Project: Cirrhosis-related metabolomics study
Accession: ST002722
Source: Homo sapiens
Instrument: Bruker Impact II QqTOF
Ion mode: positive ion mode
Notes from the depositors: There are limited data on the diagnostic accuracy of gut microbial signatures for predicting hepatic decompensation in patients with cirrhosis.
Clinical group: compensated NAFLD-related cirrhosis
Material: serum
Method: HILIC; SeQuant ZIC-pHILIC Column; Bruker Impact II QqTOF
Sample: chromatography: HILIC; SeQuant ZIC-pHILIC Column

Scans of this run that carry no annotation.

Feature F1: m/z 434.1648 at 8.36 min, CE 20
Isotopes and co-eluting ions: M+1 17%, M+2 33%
# Mass	norm. int.
85.031	50
113.027	69
131.038	36
159.033	78
168.062	483
169.065	43
170.059	107
186.073	141
188.069	58
240.120	33
258.132	49
434.166	999

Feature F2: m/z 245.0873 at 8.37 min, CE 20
# Mass	norm. int.
118.091	999
125.038	721
155.050	558
191.049	258
209.061	291

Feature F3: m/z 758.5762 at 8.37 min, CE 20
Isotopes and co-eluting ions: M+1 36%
# Mass	norm. int.
184.078	926
758.579	999

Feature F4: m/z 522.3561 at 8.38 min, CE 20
# Mass	norm. int.
86.099	54
104.110	999
105.114	42
184.078	970
185.080	44
258.116	23
504.354	25
506.368	81
507.374	24
520.348	76
522.363	579

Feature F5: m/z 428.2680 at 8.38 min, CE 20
# Mass	norm. int.
71.088	69
95.089	93
98.987	117
155.015	500
173.026	95
239.243	86
311.264	82
313.280	999
314.283	206
391.231	67
393.246	872
394.251	179
395.252	56

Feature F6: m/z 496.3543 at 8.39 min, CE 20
# Mass	norm. int.
86.099	38
104.111	599
105.114	34
184.078	630
185.081	37
258.116	18
313.280	17
478.337	54
496.348	999

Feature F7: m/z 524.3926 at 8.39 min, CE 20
# Mass	norm. int.
86.099	43
104.111	999
105.114	60
184.078	981
185.082	52
258.117	30
341.311	28
504.357	23
506.367	101
507.372	27
522.363	467

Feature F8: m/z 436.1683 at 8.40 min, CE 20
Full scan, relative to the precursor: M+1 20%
# Mass	norm. int.
73.031	52
85.032	123
113.027	66
131.038	58
159.033	64
168.062	535
169.066	57
170.059	208
186.072	178
188.068	73
339.296	54
434.164	999
436.162	464

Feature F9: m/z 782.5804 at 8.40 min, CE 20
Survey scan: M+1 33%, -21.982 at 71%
# Mass	norm. int.
184.078	999
524.380	410
782.581	689

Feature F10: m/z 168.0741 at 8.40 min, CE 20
# Mass	norm. int.
120.085	999

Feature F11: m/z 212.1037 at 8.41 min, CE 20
# Mass	norm. int.
212.099	999

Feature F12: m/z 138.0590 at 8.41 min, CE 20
# Mass	norm. int.
93.060	999
138.060	965
